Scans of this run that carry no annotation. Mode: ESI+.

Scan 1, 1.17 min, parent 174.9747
(89.9783,0.087) (97.9944,0.262) (98.9911,0.087) (99.9888,0.083) (101.0032,0.094) (106.9993,1.000) (107.9979,0.085) (112.9573,0.089) (116.0053,0.860) (116.9762,0.087) (125.0113,0.170) (131.9321,0.089) (136.9186,0.090) (137.0004,0.349) (137.9988,0.092) (146.0061,0.474) (147.0051,0.090) (148.0034,0.098) (155.9650,0.081) (156.9624,0.301) (157.9998,0.192) (174.9746,0.295)

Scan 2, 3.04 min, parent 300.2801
(101.9459,0.049) (140.1447,0.043) (141.1453,0.043) (175.1565,0.035) (182.0883,0.072) (205.1249,0.036) (208.1490,0.040) (219.1301,0.044) (220.0943,0.038) (227.2052,0.047) (235.1517,0.044) (235.1883,0.045) (251.1231,0.047) (263.7425,0.060) (275.0778,0.038) (297.8247,0.035) (300.2772,1.000)

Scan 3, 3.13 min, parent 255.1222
(109.0987,0.066) (123.1161,0.069) (141.0530,0.078) (170.0524,0.072) (178.9503,0.071) (179.9621,0.066) (186.0659,0.080) (190.1715,0.069) (193.1944,0.074) (195.0996,0.077) (205.0508,0.068) (210.9263,0.066) (214.0073,0.069) (215.1499,0.068) (217.0608,0.075) (221.1707,0.071) (236.0223,0.075) (244.1388,0.090) (249.1048,0.069) (253.1353,0.068) (253.2275,0.093) (255.1201,1.000)

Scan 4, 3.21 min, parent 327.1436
(101.0096,0.066) (133.0916,0.063) (156.9935,0.067) (158.0526,0.072) (162.9717,0.058) (163.1043,0.066) (192.9318,0.058) (205.1193,0.064) (223.0888,0.152) (224.0990,0.073) (225.0803,0.075) (229.1169,0.066) (232.0038,0.083) (249.1017,0.063) (255.1221,0.083) (267.2776,0.064) (268.1634,0.060) (283.0943,0.073) (294.2762,0.158) (297.0972,0.073) (307.7015,0.089) (327.1420,1.000)

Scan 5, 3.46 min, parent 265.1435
(94.8881,0.033) (104.0446,0.036) (121.1038,0.024) (171.0793,0.024) (180.9502,0.027) (185.1088,0.025) (186.9902,0.030) (191.1059,0.027) (196.9583,0.024) (200.9532,0.027) (203.1004,0.024) (207.1538,0.024) (219.1449,0.027) (222.2287,0.027) (226.9203,0.026) (242.8655,0.024) (247.1400,0.027) (247.1667,0.026) (262.1418,0.026) (263.1249,0.210) (263.1542,0.043) (265.1412,1.000)

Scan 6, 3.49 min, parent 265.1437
(147.1016,0.051) (149.0197,0.048) (189.0450,0.054) (200.9563,0.055) (203.1455,0.071) (223.0749,0.053) (258.9706,0.054) (263.1279,0.123) (263.1672,0.084) (265.1407,1.000)

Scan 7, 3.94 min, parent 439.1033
(165.0418,0.078) (220.9340,0.065) (223.1300,0.065) (237.0741,0.099) (241.1018,0.099) (261.0633,0.085) (262.1063,0.065) (280.1583,0.060) (288.9173,0.064) (294.9021,0.067) (326.9223,0.073) (344.1472,0.067) (357.2073,0.080) (371.9625,0.069) (373.3995,0.062) (378.9311,0.082) (379.0822,0.065) (393.2401,0.062) (395.1953,0.062) (413.8938,0.075) (425.2475,0.095) (439.1010,1.000)

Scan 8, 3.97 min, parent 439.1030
(113.0209,0.084) (119.0297,0.071) (157.0907,0.079) (168.0754,0.082) (207.0681,0.093) (220.9370,0.075) (226.9319,0.071) (235.1304,0.082) (241.1070,0.081) (243.9368,0.070) (264.8686,0.075) (294.1438,0.068) (299.0351,0.106) (343.0994,0.081) (343.1990,0.071) (353.9489,0.075) (355.1144,0.092) (366.8365,0.075) (369.1809,0.123) (371.8819,0.070) (379.2444,0.075) (439.0983,1.000)

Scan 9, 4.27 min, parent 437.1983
(100.9995,0.050) (193.0837,0.052) (210.9696,0.058) (223.1344,0.051) (252.9778,0.055) (275.1635,0.091) (291.0048,0.052) (322.9040,0.054) (337.1674,0.050) (355.1554,0.055) (360.1049,0.059) (361.1481,0.064) (370.2139,0.051) (372.2195,0.069) (373.1762,0.050) (375.2206,0.054) (377.0541,0.058) (377.8584,0.070) (409.1776,0.054) (420.2139,0.062) (432.1374,0.058) (437.1936,1.000)

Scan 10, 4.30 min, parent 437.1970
(157.0806,0.041) (176.0163,0.038) (233.1172,0.035) (271.0848,0.035) (281.1684,0.038) (305.0153,0.033) (309.2078,0.031) (347.8715,0.032) (358.1474,0.035) (359.8821,0.032) (369.2227,0.035) (384.8428,0.036) (386.1206,0.036) (387.3026,0.032) (393.2240,0.034) (393.3109,0.039) (404.9612,0.039) (414.1122,0.035) (416.0748,0.035) (435.1837,0.038) (435.2751,0.032) (437.1927,1.000)

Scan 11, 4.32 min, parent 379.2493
(106.0067,0.082) (158.9680,0.168) (162.9771,0.094) (170.0888,0.084) (217.1165,0.088) (248.1357,0.109) (256.0738,0.082) (256.9951,0.088) (263.1415,0.086) (291.0252,0.107) (293.9696,0.090) (295.1894,0.129) (306.1705,0.092) (317.2177,0.109) (320.0029,0.096) (320.9436,0.088) (338.0269,0.135) (357.1424,0.099) (376.2242,0.092) (377.1508,0.092) (377.2286,0.593) (379.2467,1.000)

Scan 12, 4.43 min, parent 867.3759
(167.0010,0.068) (318.3210,0.072) (392.0645,0.060) (420.8302,0.072) (424.3284,0.061) (437.1920,0.259) (438.2022,0.078) (453.1666,1.000) (454.1682,0.293) (455.1631,0.179) (456.1836,0.049) (495.2573,0.063) (516.8503,0.063) (605.1287,0.068) (623.2654,0.075) (645.5275,0.135) (748.1630,0.065)

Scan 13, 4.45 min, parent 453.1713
(107.0421,0.013) (108.0783,0.011) (200.9814,0.020) (225.0145,0.013) (226.9533,0.011) (227.0732,0.013) (276.8202,0.011) (283.8180,0.012) (323.1546,0.013) (325.1003,0.012) (333.8683,0.015) (340.8285,0.013) (358.8409,0.013) (367.3055,0.017) (374.1305,0.011) (380.0671,0.012) (381.1504,0.013) (405.1536,0.012) (410.4832,0.019) (411.3991,0.013) (451.0997,0.048) (453.1679,1.000)

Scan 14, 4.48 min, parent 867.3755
(192.9454,0.042) (219.0651,0.043) (311.1743,0.050) (437.1889,0.047) (438.1991,0.073) (453.1662,1.000) (454.1752,0.278) (455.1674,0.264) (600.2767,0.047) (613.3820,0.041) (734.6902,0.048) (756.9151,0.045) (779.7323,0.043) (834.7405,0.041)

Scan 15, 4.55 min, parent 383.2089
(147.1185,0.643) (152.0746,0.557) (241.0973,0.529) (246.0455,0.614) (255.1253,0.529) (261.9416,1.000) (265.1336,0.600) (271.1829,0.600) (287.1907,0.543) (296.1471,0.529) (298.0305,0.614) (301.1689,0.543) (306.9159,0.785) (309.1656,0.571) (316.9126,0.614) (322.8322,0.614) (335.2184,0.714) (348.4171,0.629) (351.2836,0.571) (380.2431,0.828) (381.2277,0.928) (381.2542,0.543)

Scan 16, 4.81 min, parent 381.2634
(152.0797,0.051) (154.0546,0.076) (223.0067,0.047) (226.9533,0.049) (245.0634,0.054) (281.1313,0.083) (284.8752,0.048) (287.1169,0.053) (294.0994,0.046) (303.1309,0.047) (309.1870,0.056) (310.9779,0.064) (335.2152,0.047) (336.3750,0.052) (338.4040,0.055) (343.1362,0.083) (362.2005,0.047) (365.0014,0.055) (379.1787,0.057) (379.2455,0.194) (379.3675,0.056) (381.2603,1.000)

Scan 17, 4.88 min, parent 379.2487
(97.1053,0.096) (124.0875,0.071) (136.0700,0.063) (142.0215,0.062) (158.9672,0.067) (165.0852,0.063) (171.0037,0.071) (175.9556,0.068) (202.0380,0.097) (204.8200,0.067) (215.0305,0.070) (241.1842,0.080) (281.1370,0.112) (282.8765,0.078) (285.9074,0.068) (287.0591,0.062) (293.1581,0.062) (295.8838,0.062) (315.1792,0.062) (332.2265,0.071) (377.2299,0.276) (379.2458,1.000)

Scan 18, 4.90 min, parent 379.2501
(107.9645,0.083) (158.9647,0.088) (172.9169,0.083) (197.9736,0.098) (235.0113,0.098) (271.0522,0.104) (299.1727,0.073) (306.1219,0.109) (311.9650,0.094) (315.1722,0.090) (323.0258,0.090) (331.1725,0.061) (332.1960,0.058) (339.1807,0.088) (343.8593,0.088) (345.0746,0.081) (364.8759,0.081) (376.2104,0.123) (376.9000,0.063) (377.2319,0.138) (379.2459,1.000)

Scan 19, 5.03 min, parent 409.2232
(93.9309,0.073) (149.0977,0.076) (153.0509,0.087) (194.1317,0.115) (206.0839,0.096) (249.1466,0.352) (250.1537,0.114) (261.1422,0.127) (263.0352,0.072) (277.1404,0.078) (278.1468,0.192) (279.1578,0.789) (280.1578,0.127) (301.1660,0.070) (329.2260,0.090) (334.9130,0.082) (352.7443,0.078) (363.1760,0.084) (364.1856,0.172) (375.2165,0.075) (407.2335,0.144) (409.2198,1.000)

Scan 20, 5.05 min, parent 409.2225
(137.0585,0.100) (151.0439,0.104) (152.0454,0.112) (163.0737,0.108) (191.1021,0.141) (194.1275,0.203) (222.1568,0.114) (235.1335,0.143) (249.1455,0.245) (250.1487,0.135) (262.1501,0.118) (277.1405,0.100) (278.1468,0.232) (279.1555,1.000) (280.1624,0.214) (309.1799,0.100) (329.2243,0.145) (363.1805,0.345) (364.1939,0.106) (407.2400,0.172) (407.3480,0.110) (409.2202,0.875)

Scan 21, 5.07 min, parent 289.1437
(56.9136,0.114) (92.0633,0.125) (101.9519,0.083) (105.0741,0.083) (109.0987,0.098) (114.0920,0.077) (117.0719,0.187) (118.0719,0.098) (131.0883,0.112) (173.1321,0.172) (174.0913,0.083) (174.1307,0.073) (176.1464,0.077) (181.1468,0.081) (218.1592,0.071) (246.2769,0.073) (269.0538,0.081) (287.1539,0.079) (287.2021,0.071) (289.1411,1.000)

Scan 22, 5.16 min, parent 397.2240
(119.0948,0.033) (141.0498,0.051) (165.0902,0.030) (177.1349,0.031) (219.1829,0.035) (265.1458,0.062) (279.1556,0.054) (280.1603,0.040) (289.1741,0.031) (294.0957,0.033) (298.9625,0.035) (299.2034,0.033) (309.1727,0.030) (315.1860,0.033) (321.1681,0.033) (332.8831,0.030) (335.2258,0.033) (336.9517,0.033) (353.8849,0.034) (359.9877,0.030) (394.2721,0.045) (397.2209,1.000)

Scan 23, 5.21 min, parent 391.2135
(135.0411,0.184) (185.0112,0.092) (194.1360,0.087) (220.1388,0.092) (223.1276,0.101) (235.1284,0.139) (249.1550,0.155) (253.1393,0.110) (262.1545,0.141) (268.0425,0.080) (277.1430,0.090) (278.1510,0.083) (279.1552,0.732) (280.1948,0.144) (298.3263,0.080) (307.1493,0.237) (308.1590,0.082) (315.1649,0.099) (345.1705,0.110) (373.2010,0.190) (389.1929,0.113) (391.2083,1.000)

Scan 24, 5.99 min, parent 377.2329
(133.0675,0.059) (189.0908,0.115) (193.1183,0.067) (194.1249,0.097) (203.1366,0.092) (207.1344,0.092) (214.9224,0.070) (234.1656,0.074) (259.1884,0.060) (262.1490,0.076) (274.1904,0.077) (275.1626,0.124) (289.1742,0.081) (290.1844,0.318) (291.1890,0.076) (329.1676,0.067) (331.1888,0.066) (359.2192,0.090) (360.2227,0.101) (375.1241,0.065) (375.2158,0.120) (377.2302,1.000)

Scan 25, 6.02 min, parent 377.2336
(119.0448,0.058) (150.0639,0.061) (155.0690,0.062) (179.1032,0.081) (184.0784,0.059) (207.1078,0.058) (222.0831,0.063) (245.1567,0.059) (262.1555,0.125) (263.1598,0.172) (275.1683,0.099) (290.1831,0.291) (291.1903,0.096) (292.1734,0.099) (319.1938,0.078) (329.1692,0.106) (359.2189,0.152) (360.2277,0.191) (361.2249,0.084) (375.1472,0.067) (375.2164,0.371) (377.2310,1.000)

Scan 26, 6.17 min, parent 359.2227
(128.9543,0.059) (136.9676,0.079) (155.1136,0.082) (191.0700,0.055) (220.9327,0.055) (239.1667,0.061) (245.0819,0.070) (245.9426,0.061) (249.1409,0.065) (275.1584,0.058) (294.9428,0.085) (296.1712,0.065) (299.2000,0.079) (305.2447,0.071) (310.9215,0.065) (315.9639,0.058) (319.1524,0.073) (342.9222,0.067) (356.3566,0.065) (357.1501,0.104) (357.2000,0.391) (359.2183,1.000)

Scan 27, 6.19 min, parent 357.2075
(99.0804,0.494) (128.9723,0.494) (133.9791,0.614) (135.0479,0.518) (136.9582,0.470) (153.1073,0.446) (159.0373,0.458) (163.1190,0.494) (197.0782,0.530) (225.0769,0.542) (231.0915,0.651) (245.2002,0.771) (245.2251,0.506) (276.1712,0.554) (278.1461,0.687) (288.9251,1.000) (305.0151,0.458) (339.1839,0.458) (349.3279,0.723) (355.1214,0.506) (355.2427,0.880) (355.2708,0.928)

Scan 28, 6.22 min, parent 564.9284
(132.8482,0.088) (158.9621,0.102) (185.0847,0.074) (227.9678,0.106) (280.0616,0.076) (303.0175,0.116) (339.1806,0.068) (343.1878,0.073) (347.2234,0.069) (353.1142,0.069) (362.9302,0.127) (385.8353,0.083) (420.4466,0.078) (430.9146,0.147) (469.0380,0.078) (476.0731,0.078) (486.9873,0.076) (490.0667,0.076) (500.3108,0.071) (562.3539,0.078) (562.9253,0.504) (564.9222,1.000)

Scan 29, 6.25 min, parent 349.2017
(137.0583,0.047) (183.0643,0.061) (189.0312,0.047) (199.1175,0.056) (249.1459,0.046) (251.1291,0.056) (251.1543,0.051) (262.9153,0.052) (265.8960,0.050) (267.1177,0.043) (271.2222,0.050) (289.0183,0.045) (329.1821,0.084) (331.1531,0.056) (347.1665,0.055) (347.2178,0.274) (347.2588,0.040) (349.1985,1.000)

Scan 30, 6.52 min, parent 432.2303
(119.0861,0.080) (132.9904,0.084) (226.9508,0.199) (272.1377,0.064) (293.1272,0.075) (302.1266,0.065) (311.2199,0.080) (321.2395,0.069) (334.2027,0.075) (347.2888,0.065) (354.1845,0.075) (356.1913,0.067) (363.1516,0.067) (370.8498,0.079) (372.8302,0.064) (379.7061,0.087) (387.8511,0.074) (389.2281,0.069) (390.0886,0.072) (397.0457,0.109) (415.3134,0.070) (432.2273,1.000)

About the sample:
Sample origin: Cyanobacteria
Acquired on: maXis
Preparation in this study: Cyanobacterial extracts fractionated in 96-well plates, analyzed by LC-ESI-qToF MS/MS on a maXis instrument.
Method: LC-ESI-qToF MS/MS, maXis
Study: Cyanobacteria
